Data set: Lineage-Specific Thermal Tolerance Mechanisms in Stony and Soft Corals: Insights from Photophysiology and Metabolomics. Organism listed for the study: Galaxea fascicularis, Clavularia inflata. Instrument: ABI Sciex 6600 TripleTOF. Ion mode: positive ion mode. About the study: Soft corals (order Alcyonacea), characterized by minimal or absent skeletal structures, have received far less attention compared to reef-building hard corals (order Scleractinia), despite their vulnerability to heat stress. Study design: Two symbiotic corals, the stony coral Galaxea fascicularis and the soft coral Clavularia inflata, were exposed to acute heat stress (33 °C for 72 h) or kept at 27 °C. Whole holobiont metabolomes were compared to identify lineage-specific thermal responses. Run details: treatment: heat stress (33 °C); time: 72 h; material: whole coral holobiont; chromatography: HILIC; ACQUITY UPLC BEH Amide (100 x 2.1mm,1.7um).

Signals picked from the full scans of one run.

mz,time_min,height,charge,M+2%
478.174,4.47,1.2e6,-,-
141.066,4.49,9.5e6,1,-
197.992,4.49,2.9e6,-,-
115.087,4.49,2.0e6,-,-
230.150,4.49,1.1e6,-,-
165.060,4.49,8.1e5,-,-
84.081,4.50,4.4e6,-,-
202.155,4.50,2.5e6,-,-
338.968,4.50,1.4e6,-,-
216.003,4.50,9.6e5,-,-
154.084,4.50,9.1e5,-,-
340.004,4.50,8.9e5,-,-
146.106,4.51,6.5e6,1,-
144.093,4.51,5.1e6,-,-
273.192,4.51,4.4e6,-,-
301.212,4.51,3.1e6,-,-
144.114,4.51,2.4e6,-,-
283.096,4.51,1.9e6,-,-
101.008,4.51,1.2e6,-,-
323.194,4.51,1.1e6,-,-
397.993,4.51,1.0e6,-,-
364.016,4.51,1.0e6,-,-
184.056,4.51,1.0e6,-,-
280.979,4.51,9.4e5,-,-
165.042,4.51,8.8e5,-,-
242.070,4.52,1.3e7,1,-
182.058,4.52,1.1e7,-,-
145.099,4.52,7.7e6,-,-
384.082,4.52,3.0e6,1,-
244.103,4.52,2.8e6,-,-
267.119,4.52,2.7e6,1,20
116.986,4.52,2.0e6,-,-
325.152,4.52,2.0e6,-,-
368.104,4.52,1.7e6,1,33
274.223,4.52,1.3e6,-,-
82.998,4.52,1.3e6,-,-
401.009,4.52,1.2e6,-,-
185.021,4.52,1.1e6,-,-
369.187,4.52,1.1e6,-,-
260.080,4.52,8.3e5,-,-
162.043,4.52,8.2e5,-,-
140.068,4.53,6.4e6,-,-
200.077,4.53,5.7e6,1,14
84.081,4.53,5.5e6,-,-
160.045,4.53,4.8e6,-,-
216.054,4.53,4.0e6,-,-
77.042,4.53,3.8e6,-,-
235.165,4.53,3.1e6,-,-
200.026,4.53,2.1e6,-,-
156.042,4.53,1.3e6,-,-
244.033,4.53,1.3e6,-,-
257.147,4.53,1.3e6,-,-
400.059,4.53,1.2e6,-,-
358.066,4.53,1.0e6,-,-
241.103,4.53,9.5e5,-,-
325.023,4.53,9.3e5,-,-
272.208,4.53,9.2e5,-,-
183.061,4.54,1.1e7,-,-
281.030,4.54,2.7e6,1,-
262.038,4.54,2.4e6,-,-
199.039,4.54,1.4e6,-,-
339.017,4.54,1.2e6,-,-
241.005,4.54,1.1e6,-,-
325.037,4.54,9.1e5,-,-
240.987,4.56,2.3e6,-,-
298.978,4.56,1.4e6,-,-
182.066,4.56,1.4e6,-,-
159.016,4.56,9.3e5,-,-
216.987,4.56,8.0e5,-,-
130.086,4.57,1.2e7,1,-
146.081,4.57,5.7e6,1,-
223.041,4.57,3.8e6,-,-
97.991,4.57,3.1e6,-,-
185.059,4.57,1.8e6,-,-
283.000,4.57,1.7e6,-,-
224.025,4.57,1.3e6,-,-
307.012,4.57,1.0e6,-,-
284.046,4.58,8.7e6,1,31
143.036,4.58,6.3e6,-,-
240.003,4.58,5.9e6,-,-
265.052,4.58,5.1e6,1,32
266.036,4.58,4.9e6,1,31
323.040,4.58,4.3e6,-,-
242.036,4.58,4.1e6,1,-
322.990,4.58,3.0e6,1,18
382.999,4.58,2.6e6,1,37
308.064,4.58,2.4e6,-,-
424.025,4.58,2.3e6,1,34
382.015,4.58,1.6e6,-,-
239.019,4.58,1.3e6,-,-
414.955,4.58,1.2e6,-,-
356.966,4.58,1.2e6,-,-
139.018,4.58,1.2e6,-,-
348.039,4.58,9.0e5,-,-
307.062,4.59,6.8e6,-,-
300.024,4.59,4.1e6,-,-
398.977,4.59,2.7e6,1,21
143.995,4.59,2.3e6,-,-
440.003,4.59,2.3e6,-,-
274.975,4.59,2.1e6,-,-
